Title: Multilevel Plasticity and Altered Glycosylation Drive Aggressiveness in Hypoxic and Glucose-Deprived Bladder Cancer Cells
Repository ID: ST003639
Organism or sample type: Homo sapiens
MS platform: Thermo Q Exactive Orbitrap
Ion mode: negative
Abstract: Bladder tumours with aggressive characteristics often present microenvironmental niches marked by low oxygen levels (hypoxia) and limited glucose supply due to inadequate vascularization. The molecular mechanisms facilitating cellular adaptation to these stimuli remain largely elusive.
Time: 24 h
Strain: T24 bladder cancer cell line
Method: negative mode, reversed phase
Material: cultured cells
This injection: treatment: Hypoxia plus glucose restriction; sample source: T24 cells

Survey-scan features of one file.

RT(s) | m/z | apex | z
975 | 266.8859 | 6.7e4 | -
977 | 213.8971 | 1.0e5 | -
978 | 82.9531 | 5.5e4 | -
979 | 188.8530 | 8.1e4 | -
979 | 115.0756 | 5.6e4 | -
981 | 99.0078 | 6.9e4 | -
982 | 151.9409 | 7.6e4 | -
982 | 122.0321 | 7.5e4 | -
982 | 352.8709 | 7.2e4 | -
983 | 151.0016 | 7.9e4 | -
983 | 165.9022 | 7.5e4 | -
983 | 178.9047 | 7.5e4 | -
983 | 346.8031 | 6.1e4 | -
983 | 193.9936 | 5.9e4 | -
985 | 309.8611 | 6.3e4 | -
985 | 184.9630 | 5.6e4 | -
986 | 179.0030 | 2.0e5 | -
987 | 171.0198 | 1.0e5 | -
987 | 121.9059 | 8.0e4 | -
987 | 384.8265 | 6.3e4 | -
989 | 178.9533 | 1.4e5 | -
990 | 322.8528 | 5.5e4 | -
991 | 365.8854 | 8.3e4 | -
993 | 247.8856 | 5.9e4 | -
994 | 100.9525 | 6.5e4 | -
994 | 280.8796 | 5.7e4 | -
995 | 154.9469 | 5.9e4 | -
995 | 395.8306 | 5.9e4 | -
997 | 233.9474 | 8.1e4 | -
997 | 295.8328 | 7.6e4 | -
997 | 469.7992 | 7.3e4 | -
997 | 197.8857 | 7.0e4 | -
998 | 172.8298 | 7.5e4 | -
998 | 92.9190 | 6.2e4 | -
999 | 179.0031 | 9.3e4 | -
999 | 218.9638 | 5.7e4 | -
1001 | 115.9199 | 6.6e4 | -
1001 | 82.9531 | 6.2e4 | -
1001 | 393.7870 | 5.6e4 | -
1003 | 145.8616 | 5.4e4 | -
1004 | 212.9161 | 6.7e4 | -
1006 | 242.8770 | 5.5e4 | -
1007 | 496.7888 | 5.4e4 | -
1008 | 178.9692 | 2.3e5 | -
1008 | 136.8715 | 5.8e4 | -
1010 | 165.0406 | 7.7e4 | -
1010 | 161.9327 | 6.9e4 | -
1011 | 247.8854 | 6.6e4 | -
1011 | 226.9134 | 6.2e4 | -
1011 | 153.9814 | 5.7e4 | -
1012 | 142.8753 | 7.3e4 | -
1012 | 259.9342 | 5.7e4 | -
1014 | 207.9411 | 7.1e4 | -
1014 | 295.8943 | 6.7e4 | -
1014 | 482.8127 | 6.4e4 | -
1015 | 365.8853 | 6.1e4 | -
1016 | 207.9146 | 1.0e5 | -
1016 | 326.8534 | 6.0e4 | -
1016 | 78.9579 | 5.9e4 | -
1016 | 248.9134 | 5.9e4 | -
1016 | 283.8523 | 4.9e4 | -
1018 | 176.9617 | 8.7e4 | -
1018 | 207.9410 | 7.3e4 | -
1018 | 469.7990 | 6.7e4 | -
1018 | 176.9789 | 6.4e4 | -
1018 | 277.9050 | 6.1e4 | -
1019 | 456.7890 | 5.8e4 | -
1020 | 408.7918 | 6.9e4 | -
1020 | 155.9090 | 6.7e4 | -
1020 | 82.9531 | 6.4e4 | -
1022 | 150.9922 | 1.6e5 | -
1022 | 174.9675 | 1.0e5 | -
1022 | 96.9639 | 9.6e4 | -
1022 | 150.9773 | 9.1e4 | -
1022 | 583.7462 | 6.3e4 | -
1022 | 172.8299 | 6.2e4 | -
1023 | 218.9638 | 6.3e4 | -
1024 | 208.0981 | 6.0e4 | -
1024 | 146.9442 | 5.8e4 | -
1026 | 326.8535 | 6.0e4 | -
1026 | 178.9047 | 5.9e4 | -
1027 | 178.9924 | 4.1e5 | -
1027 | 150.9931 | 1.5e5 | -
1027 | 207.9498 | 1.1e5 | -
1027 | 174.9702 | 1.1e5 | -
1027 | 96.9647 | 8.9e4 | -
1027 | 435.8210 | 6.4e4 | -
1027 | 212.8972 | 5.4e4 | -
1030 | 357.8084 | 5.3e4 | -
1031 | 178.9644 | 4.8e5 | -
1031 | 178.9886 | 2.9e5 | -
1031 | 150.9721 | 2.0e5 | -
1031 | 174.9431 | 1.4e5 | -
1031 | 96.9539 | 1.1e5 | -
1031 | 150.9893 | 8.7e4 | -
1031 | 190.9139 | 8.7e4 | -
1031 | 146.9283 | 8.3e4 | -
1031 | 214.8629 | 7.7e4 | -
1031 | 174.9635 | 7.1e4 | -
1031 | 224.8907 | 6.3e4 | -
